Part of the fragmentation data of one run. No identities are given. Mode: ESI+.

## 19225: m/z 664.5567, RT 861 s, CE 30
383.1404 3
384.1443 3
439.2036 15
440.2067 22
441.2112 2
495.2657 41
496.2691 100
497.2733 6
551.3285 15
552.2491 1
552.3317 61
553.3358 4
604.5363 1
607.3942 3
608.3943 27
609.3951 2
664.5635 27

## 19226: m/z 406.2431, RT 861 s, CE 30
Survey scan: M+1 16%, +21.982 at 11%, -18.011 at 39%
51.4125 79
59.3083 82
61.2385 82
88.1122 90
91.6068 76
93.7321 72
95.7245 85
123.0011 100

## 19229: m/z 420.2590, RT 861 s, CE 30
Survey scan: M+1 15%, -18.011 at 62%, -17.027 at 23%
62.0928 73
63.5079 89
71.7602 66
74.3234 75
74.3793 79
84.5452 72
95.7759 100
99.9345 82
104.3451 75
143.5767 82

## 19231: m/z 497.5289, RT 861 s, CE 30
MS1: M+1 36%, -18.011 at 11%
59.7930 76
66.6329 81
66.7374 89
102.1271 100
224.4739 79
285.6990 87
334.1844 98
402.5251 82

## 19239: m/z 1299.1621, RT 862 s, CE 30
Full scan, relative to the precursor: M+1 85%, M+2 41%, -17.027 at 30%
173.0804 100
354.2037 23

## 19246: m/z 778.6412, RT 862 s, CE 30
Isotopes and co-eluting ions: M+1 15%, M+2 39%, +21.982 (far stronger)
86.0963 5
116.1441 5
184.0731 100
185.0767 43
186.0779 33
349.1161 4
361.2479 3

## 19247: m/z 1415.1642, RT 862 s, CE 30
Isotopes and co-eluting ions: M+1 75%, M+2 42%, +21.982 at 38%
184.0735 100
505.5616 19
532.5809 21
739.9016 22
1033.7555 24
1126.3798 19

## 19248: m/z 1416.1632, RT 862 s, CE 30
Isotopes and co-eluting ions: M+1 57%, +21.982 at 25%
162.1062 20
164.8837 19
184.0734 100
210.0863 18
472.9788 20

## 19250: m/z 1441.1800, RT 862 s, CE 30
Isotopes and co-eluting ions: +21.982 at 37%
149.7011 26
184.0738 100
575.4463 23

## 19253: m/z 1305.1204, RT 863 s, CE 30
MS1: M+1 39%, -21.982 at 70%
495.2664 24
496.2705 10
551.3323 33
552.3315 18
607.3952 18
608.3978 16
663.4352 5
663.5571 100
664.5632 95
665.5620 5

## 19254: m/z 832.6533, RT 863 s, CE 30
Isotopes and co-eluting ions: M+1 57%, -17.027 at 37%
113.6415 5
147.6485 6
152.6776 5
184.0734 100
211.4333 6
223.6492 5
774.5981 7

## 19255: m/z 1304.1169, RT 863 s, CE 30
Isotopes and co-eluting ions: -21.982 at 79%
254.1030 2
439.2041 3
495.2650 24
551.3246 19
607.3889 20
608.3975 4
644.9492 3
645.0798 3
663.5573 100
664.5638 11
1077.0562 3
1115.2583 3

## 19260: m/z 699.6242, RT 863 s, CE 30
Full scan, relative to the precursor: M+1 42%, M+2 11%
89.0596 89
133.0866 100
205.8127 73
298.1604 67
304.1762 76
354.9608 79

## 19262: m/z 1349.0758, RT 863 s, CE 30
152.9258 100
260.7350 82
283.0457 76
291.0929 91
979.5690 91
1339.7910 92

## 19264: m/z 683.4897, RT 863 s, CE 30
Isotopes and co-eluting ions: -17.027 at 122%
129.6749 97
449.9456 100

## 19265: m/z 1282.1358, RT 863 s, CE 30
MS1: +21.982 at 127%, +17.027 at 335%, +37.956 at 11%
172.6532 33
173.0812 100
338.7449 32

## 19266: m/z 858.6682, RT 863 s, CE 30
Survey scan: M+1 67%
130.8444 6
146.9816 43
184.0729 100
190.9183 9
440.8428 6
603.5357 30
675.5323 69
676.5436 9
799.5305 19

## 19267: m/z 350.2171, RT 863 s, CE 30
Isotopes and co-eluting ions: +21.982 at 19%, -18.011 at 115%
58.9767 67
67.4461 100

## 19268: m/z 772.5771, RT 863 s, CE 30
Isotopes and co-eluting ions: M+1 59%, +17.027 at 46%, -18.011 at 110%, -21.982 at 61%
86.0599 5
95.9128 4
109.1009 5
123.1160 3
170.0584 4
182.8312 4
184.0732 100
185.0770 10
355.8919 4
522.5033 4
603.5340 12
630.5575 7
631.5569 23
645.8507 3

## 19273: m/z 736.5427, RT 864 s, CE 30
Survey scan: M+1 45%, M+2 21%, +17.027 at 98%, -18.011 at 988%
101.5946 46
185.1278 100
265.2444 41

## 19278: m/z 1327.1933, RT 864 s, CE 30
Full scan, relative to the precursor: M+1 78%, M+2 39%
146.9815 27
522.1371 29
617.7097 31
663.5597 44
664.5568 41
665.5583 50
685.4292 61
686.4423 100
687.4360 54
1316.7200 35

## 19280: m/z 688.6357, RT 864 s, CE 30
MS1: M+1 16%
297.2423 63
298.2467 59
450.1334 42
549.5226 100

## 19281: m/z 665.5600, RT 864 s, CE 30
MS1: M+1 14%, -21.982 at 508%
73.9515 5
145.0565 4
236.0728 4
384.1485 4
439.2051 6
440.2065 20
441.2099 15
495.2650 13
496.2697 62
497.2726 78
552.3320 26
553.3335 69
609.3961 33
665.5652 100

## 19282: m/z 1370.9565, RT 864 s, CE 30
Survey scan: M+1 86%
149.8460 70
304.7191 90
668.3548 77
744.0552 100

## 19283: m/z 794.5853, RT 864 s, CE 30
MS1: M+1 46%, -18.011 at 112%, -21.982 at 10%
132.1381 100
184.0737 29
554.0276 9
653.5551 10
787.6334 9

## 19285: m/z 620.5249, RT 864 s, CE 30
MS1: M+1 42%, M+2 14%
92.9669 18
101.1203 18
184.0734 52
225.9986 20
242.7263 21
299.2589 31
325.2726 100
335.2582 25

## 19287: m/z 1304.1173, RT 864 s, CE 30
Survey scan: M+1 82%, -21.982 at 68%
284.0674 23
428.7979 17
433.1871 16
552.3350 29
663.5591 44
664.5584 100
665.5667 43

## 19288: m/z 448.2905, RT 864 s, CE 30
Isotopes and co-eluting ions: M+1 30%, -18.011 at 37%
66.1544 23
78.7634 23
88.1120 100
103.5853 20
165.8262 24

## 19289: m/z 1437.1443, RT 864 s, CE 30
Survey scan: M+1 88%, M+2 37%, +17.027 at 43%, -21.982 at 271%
154.1327 37
184.0737 50
324.6856 43
337.2933 49
577.5228 63
578.5232 41
613.5114 57
626.4144 44
737.5076 73
796.5820 100

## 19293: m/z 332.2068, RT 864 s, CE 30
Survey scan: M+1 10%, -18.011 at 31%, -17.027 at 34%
53.2244 77
54.4607 82
88.1118 87
95.8930 81
99.5940 75
108.6891 75
228.3058 100
260.0085 78

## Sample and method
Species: Caenorhabditis elegans
Acquired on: Thermo Orbitrap ID-X Tribrid
Study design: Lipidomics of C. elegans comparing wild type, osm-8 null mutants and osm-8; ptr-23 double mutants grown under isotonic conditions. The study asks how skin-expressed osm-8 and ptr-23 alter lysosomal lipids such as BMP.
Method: positive mode lipidomics, C18
Time: day 1 adult
Genotype: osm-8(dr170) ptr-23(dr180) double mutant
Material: whole worms (day 1 adults)
Medium: NGM plates with OP50, 51 mM NaCl
Data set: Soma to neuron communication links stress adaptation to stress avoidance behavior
